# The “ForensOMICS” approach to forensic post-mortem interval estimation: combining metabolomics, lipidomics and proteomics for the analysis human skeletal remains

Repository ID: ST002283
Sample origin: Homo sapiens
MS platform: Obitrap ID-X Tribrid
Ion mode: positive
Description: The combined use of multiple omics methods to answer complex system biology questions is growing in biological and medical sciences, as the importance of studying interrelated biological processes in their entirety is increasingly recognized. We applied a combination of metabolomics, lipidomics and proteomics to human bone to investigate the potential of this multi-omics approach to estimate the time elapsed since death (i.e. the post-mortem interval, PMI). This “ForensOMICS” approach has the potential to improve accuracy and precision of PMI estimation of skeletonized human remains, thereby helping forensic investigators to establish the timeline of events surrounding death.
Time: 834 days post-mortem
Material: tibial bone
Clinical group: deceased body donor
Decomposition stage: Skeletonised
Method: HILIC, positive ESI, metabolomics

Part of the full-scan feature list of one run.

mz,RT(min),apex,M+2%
327.165,3.37,1.4e5,-
339.166,3.37,1.2e5,-
225.123,3.37,1.1e5,-
313.186,3.37,1.1e5,-
257.112,3.37,1.0e5,-
225.084,3.37,9.6e4,-
496.276,3.37,9.3e4,-
144.101,3.37,8.8e4,-
152.070,3.37,8.0e4,-
226.118,3.37,7.6e4,-
314.134,3.37,7.2e4,-
426.234,3.37,7.2e4,-
397.207,3.38,2.2e5,-
384.224,3.38,1.9e5,-
270.144,3.38,1.8e5,-
128.070,3.38,1.4e5,-
240.133,3.38,1.2e5,-
455.261,3.38,9.5e4,-
342.165,3.38,9.1e4,-
287.170,3.38,8.7e4,-
153.065,3.38,7.2e4,-
209.101,3.39,1.5e5,-
335.170,3.39,8.4e4,-
309.153,3.39,8.0e4,-
252.095,3.39,7.4e4,-
406.206,3.40,9.5e4,-
268.090,3.40,7.3e4,-
231.083,3.41,8.2e4,-
115.086,3.42,3.8e5,-
250.115,3.42,2.3e5,-
286.186,3.42,8.0e4,-
458.260,3.42,7.8e4,-
229.165,3.42,7.7e4,-
315.238,3.44,1.1e5,-
373.208,3.44,9.5e4,-
272.160,3.45,3.9e5,-
328.149,3.45,2.0e5,-
184.107,3.45,1.4e5,-
139.086,3.45,1.4e5,-
131.081,3.45,1.3e5,-
142.097,3.45,1.1e5,-
255.133,3.45,8.5e4,-
294.142,3.46,1.9e5,-
287.159,3.47,7.7e4,-
210.084,3.48,3.0e5,-
229.098,3.48,2.9e5,-
102.055,3.48,2.9e5,-
453.343,3.48,2.2e5,-
167.081,3.48,1.4e5,-
238.118,3.48,1.1e5,-
170.092,3.48,9.3e4,-
251.080,3.48,8.4e4,-
152.081,3.48,7.9e4,-
412.218,3.48,7.6e4,-
213.123,3.49,3.6e5,-
129.102,3.49,1.5e5,-
254.149,3.49,1.3e5,-
302.134,3.49,1.3e5,-
114.055,3.49,1.2e5,-
555.312,3.49,8.8e4,-
324.116,3.49,8.6e4,-
121.039,3.49,7.4e4,-
156.138,3.51,1.2e5,-
282.144,3.52,3.4e5,-
138.066,3.52,1.8e5,-
269.127,3.53,3.0e5,-
578.077,3.53,2.0e5,-
528.313,3.53,1.5e5,-
311.134,3.53,1.4e5,-
622.102,3.53,1.1e5,-
270.108,3.53,1.0e5,-
524.372,3.53,1.0e5,-
578.412,3.53,9.7e4,-
511.286,3.53,8.4e4,-
425.310,3.53,7.3e4,-
295.137,3.54,3.8e5,-
140.081,3.54,1.0e5,-
343.160,3.54,8.7e4,-
199.107,3.54,8.1e4,-
548.726,3.57,2.0e5,-
273.155,3.57,1.8e5,-
266.112,3.57,1.8e5,-
172.107,3.57,1.7e5,-
140.070,3.57,1.4e5,-
331.142,3.57,1.1e5,-
636.779,3.57,9.0e4,-
297.155,3.57,8.5e4,-
399.223,3.57,8.0e4,-
443.261,3.57,7.6e4,-
227.138,3.57,7.4e4,-
318.213,3.58,1.3e5,-
114.102,3.59,4.1e5,-
594.444,3.59,2.4e5,-
105.069,3.59,1.9e5,-
568.399,3.59,1.2e5,-
398.203,3.59,1.0e5,-
442.265,3.59,7.7e4,-
347.144,3.59,7.6e4,-
169.097,3.60,9.7e4,-
456.208,3.60,8.1e4,-
237.084,3.60,2.9e5,-
215.102,3.60,2.3e5,-
183.112,3.60,1.1e5,-
246.169,3.61,1.8e5,-
197.091,3.61,7.2e4,-
217.154,3.62,1.1e5,-
281.124,3.63,2.7e5,-
229.118,3.63,2.2e5,-
604.503,3.63,2.1e5,-
251.100,3.63,1.6e5,-
321.116,3.63,7.2e4,-
122.096,3.65,1.8e5,-
135.091,3.66,4.0e5,-
299.170,3.66,4.0e5,-
268.128,3.66,3.8e5,-
300.154,3.66,3.6e5,-
141.065,3.66,3.2e5,-
264.180,3.66,3.1e5,-
321.152,3.66,2.8e5,-
290.110,3.66,2.5e5,-
548.392,3.66,2.0e5,-
539.048,3.66,1.9e5,-
242.113,3.66,1.9e5,-
186.075,3.66,1.8e5,-
337.149,3.66,1.8e5,-
226.068,3.66,1.7e5,-
188.127,3.66,1.5e5,-
357.224,3.66,1.4e5,-
349.148,3.66,1.4e5,-
225.123,3.66,1.2e5,-
358.208,3.66,1.1e5,-
650.394,3.66,1.0e5,-
562.342,3.66,9.0e4,-
281.160,3.66,8.9e4,-
173.459,3.66,8.9e4,-
573.849,3.66,8.9e4,-
179.117,3.66,8.1e4,-
651.119,3.66,8.0e4,-
389.257,3.66,7.8e4,-
667.307,3.66,7.7e4,-
690.995,3.66,7.5e4,-
511.825,3.66,7.5e4,-
540.330,3.66,7.4e4,-
513.816,3.67,1.0e5,-
197.128,3.67,9.4e4,-
322.136,3.68,1.9e5,-
244.128,3.70,9.7e4,-
307.137,3.71,1.1e5,-
770.548,3.72,2.7e5,-
285.155,3.72,2.4e5,-
252.095,3.72,2.2e5,-
254.113,3.72,1.6e5,-
491.875,3.72,1.6e5,-
607.093,3.72,1.4e5,-
593.087,3.72,1.3e5,-
775.984,3.72,1.2e5,-
286.139,3.72,1.1e5,-
155.081,3.72,1.0e5,-
343.208,3.72,9.5e4,-
716.435,3.72,9.3e4,-
583.074,3.72,8.1e4,-
543.312,3.72,8.0e4,-
672.408,3.72,8.0e4,-
308.121,3.73,7.9e4,-
128.070,3.75,1.3e5,-
314.170,3.75,1.2e5,-
240.134,3.76,2.3e5,-
238.118,3.76,1.0e5,-
262.115,3.76,9.8e4,-
383.229,3.76,8.3e4,-
227.102,3.76,8.2e4,-
223.107,3.76,8.1e4,-
134.096,3.76,7.4e4,-
385.208,3.77,7.9e4,-
105.069,3.78,1.8e5,-
256.128,3.78,1.2e5,-
279.106,3.78,7.7e4,-
217.096,3.79,8.6e4,-
166.097,3.81,1.9e5,-
198.079,3.82,3.2e5,-
667.307,3.82,1.4e5,18
531.255,3.82,8.7e4,-
259.139,3.83,7.6e4,-
194.092,3.85,7.2e4,-
506.260,3.86,3.5e5,-
756.031,3.86,3.4e5,-
682.496,3.86,3.3e5,-
726.522,3.86,3.3e5,-
813.571,3.86,3.2e5,-
326.377,3.86,2.7e5,-
608.384,3.86,2.7e5,-
904.690,3.86,2.5e5,-
836.085,3.86,2.3e5,-
857.597,3.86,2.3e5,-
860.664,3.86,2.2e5,-
533.716,3.86,2.2e5,-
772.612,3.86,2.1e5,-
304.299,3.86,2.0e5,-
684.560,3.86,1.9e5,-
799.555,3.86,1.8e5,-
353.181,3.86,1.8e5,-
229.118,3.86,1.6e5,-
753.469,3.86,1.6e5,-
242.149,3.86,1.5e5,-
482.404,3.86,1.5e5,-
822.070,3.86,1.5e5,-
493.984,3.86,1.4e5,-
438.378,3.86,1.4e5,-
949.720,3.86,1.4e5,-
993.746,3.86,1.4e5,-
876.659,3.86,1.4e5,-
880.111,3.86,1.4e5,-
721.505,3.86,1.4e5,-
528.405,3.86,1.4e5,-
270.144,3.86,1.3e5,-
599.880,3.86,1.3e5,-
411.223,3.86,1.3e5,-
570.456,3.86,1.3e5,-
771.049,3.86,1.2e5,-
549.061,3.86,1.2e5,-
778.545,3.86,1.2e5,-
843.581,3.86,1.2e5,-
902.124,3.86,1.2e5,-
744.581,3.86,1.1e5,-
607.762,3.86,1.1e5,-
343.197,3.86,1.1e5,-
923.635,3.86,1.1e5,-
496.419,3.86,1.1e5,-
445.287,3.86,1.1e5,-
865.594,3.86,1.1e5,-
113.107,3.86,1.1e5,-
423.275,3.86,1.1e5,-
173.460,3.86,1.0e5,-
680.477,3.86,1.0e5,-
426.234,3.86,1.0e5,-
666.467,3.86,9.9e4,-
214.118,3.86,9.8e4,-
524.707,3.86,9.4e4,-
506.392,3.86,9.3e4,-
236.100,3.86,9.3e4,-
565.359,3.86,9.1e4,-
408.367,3.86,8.9e4,-
428.261,3.86,8.9e4,-
820.010,3.86,8.8e4,-
371.227,3.86,8.7e4,-
254.149,3.86,8.7e4,-
842.023,3.86,8.2e4,-
666.421,3.86,7.8e4,-
338.181,3.86,7.6e4,-
651.454,3.86,7.5e4,-
668.982,3.86,7.5e4,-
415.266,3.87,8.1e4,-
296.122,3.87,7.7e4,-
309.153,3.88,1.1e5,-
287.171,3.88,8.6e4,-
244.128,3.91,3.4e5,-
835.584,3.91,2.4e5,-
266.110,3.91,2.0e5,-
290.159,3.91,1.9e5,-
174.087,3.91,1.7e5,-
138.102,3.91,1.6e5,-
312.141,3.91,1.6e5,-
577.743,3.91,1.6e5,-
879.610,3.91,1.2e5,-
125.107,3.91,1.2e5,-
455.261,3.91,9.8e4,-
252.134,3.91,9.3e4,-
684.391,3.91,7.7e4,-
704.509,3.92,3.5e5,-
183.076,3.92,3.2e5,-
200.102,3.92,3.2e5,-
601.940,3.92,3.0e5,-
172.108,3.92,2.9e5,-
421.169,3.92,2.4e5,-
399.187,3.92,2.1e5,-
182.092,3.92,1.8e5,-
155.081,3.92,1.5e5,-
146.117,3.92,1.5e5,-
334.221,3.92,1.4e5,-
251.100,3.92,1.3e5,-
753.971,3.92,1.2e5,-
185.091,3.92,1.1e5,-
299.170,3.92,9.6e4,-
248.100,3.92,9.6e4,-
433.206,3.92,8.7e4,-
700.555,3.92,8.5e4,-
245.095,3.92,8.3e4,-
284.123,3.92,8.1e4,-
343.137,3.92,7.9e4,-
321.154,3.92,7.6e4,-
612.503,3.92,7.5e4,-
178.122,3.92,7.3e4,-
258.144,3.92,7.3e4,-
821.568,3.93,1.0e5,-
418.206,3.94,1.2e5,-
185.139,3.95,4.0e5,-
366.175,3.95,3.9e5,-
228.134,3.95,3.7e5,-
378.177,3.95,2.8e5,-
396.224,3.95,2.4e5,-
344.192,3.95,1.9e5,-
123.091,3.95,1.4e5,-
298.139,3.95,1.3e5,-
250.116,3.95,1.2e5,-
121.039,3.95,1.2e5,-
300.191,3.95,1.1e5,-
320.121,3.95,1.0e5,-
356.192,3.95,9.7e4,-
341.181,3.95,9.1e4,-
418.169,3.95,9.0e4,-
555.312,3.95,8.5e4,-
365.143,3.95,7.7e4,-
103.106,3.97,2.9e5,-
198.123,3.98,1.3e5,-
436.216,3.98,8.6e4,-
108.080,3.99,2.2e5,-
102.105,3.99,1.6e5,-
199.107,3.99,8.0e4,-
512.414,3.99,7.7e4,-
210.084,3.99,7.4e4,-
101.059,4.03,1.6e5,-
103.099,4.03,1.5e5,-
226.068,4.03,1.4e5,-
382.208,4.03,9.3e4,-
114.054,4.06,2.2e5,-
102.105,4.06,2.0e5,-
203.138,4.07,3.4e5,-
118.086,4.07,2.5e5,-
493.984,4.08,1.6e5,-
153.063,4.09,3.8e5,-
158.024,4.09,1.6e5,-
161.114,4.10,3.1e5,-
835.585,4.10,2.8e5,-
535.901,4.10,2.7e5,-
120.080,4.10,2.6e5,-
160.683,4.10,2.4e5,-
159.535,4.10,2.3e5,-
778.045,4.10,1.9e5,-
523.335,4.10,1.6e5,-
660.985,4.10,1.6e5,-
821.569,4.10,1.6e5,-
731.959,4.10,1.5e5,-
592.753,4.10,1.4e5,-
596.508,4.10,1.4e5,-
775.985,4.10,1.4e5,-
577.867,4.10,1.3e5,-
143.081,4.10,1.2e5,-
567.361,4.10,1.2e5,-
841.522,4.10,1.2e5,-
294.246,4.10,1.2e5,-
568.399,4.10,1.2e5,-
901.624,4.10,1.1e5,-
643.907,4.10,1.1e5,-
568.477,4.10,1.1e5,-
843.581,4.10,9.8e4,-
583.075,4.10,9.5e4,-
482.260,4.10,9.3e4,-
880.613,4.10,9.2e4,-
612.760,4.10,8.8e4,-
754.472,4.10,8.6e4,-
192.138,4.10,8.5e4,-
965.716,4.10,8.5e4,-
327.381,4.10,8.2e4,-
555.854,4.10,7.9e4,-
612.503,4.10,7.6e4,-
141.113,4.10,2.1e5,-
131.081,4.10,1.1e5,-
144.113,4.11,2.4e5,-
160.680,4.11,1.9e5,-
159.538,4.11,1.8e5,-
112.087,4.11,1.6e5,-
401.262,4.11,1.1e5,-
563.737,4.11,1.1e5,-
636.779,4.11,1.0e5,-
534.387,4.11,9.5e4,-
572.932,4.11,8.1e4,-
268.090,4.12,9.0e4,-
246.108,4.12,9.0e4,-
879.611,4.13,1.3e5,-
709.946,4.13,1.2e5,-
797.496,4.13,1.1e5,-
865.594,4.13,9.7e4,-
213.170,4.13,9.1e4,-
581.701,4.13,9.0e4,-
299.171,4.13,8.9e4,-
822.558,4.13,8.7e4,-
147.087,4.13,8.6e4,-
611.387,4.13,7.7e4,-
842.023,4.13,7.6e4,-
622.439,4.13,7.5e4,-
682.496,4.14,3.1e5,-
226.118,4.14,2.7e5,-
232.154,4.14,2.7e5,-
300.155,4.14,2.2e5,-
328.197,4.14,1.9e5,-
731.457,4.14,1.9e5,-
646.467,4.14,1.7e5,-
858.099,4.14,1.7e5,-
160.081,4.14,1.7e5,-
553.724,4.14,1.7e5,-
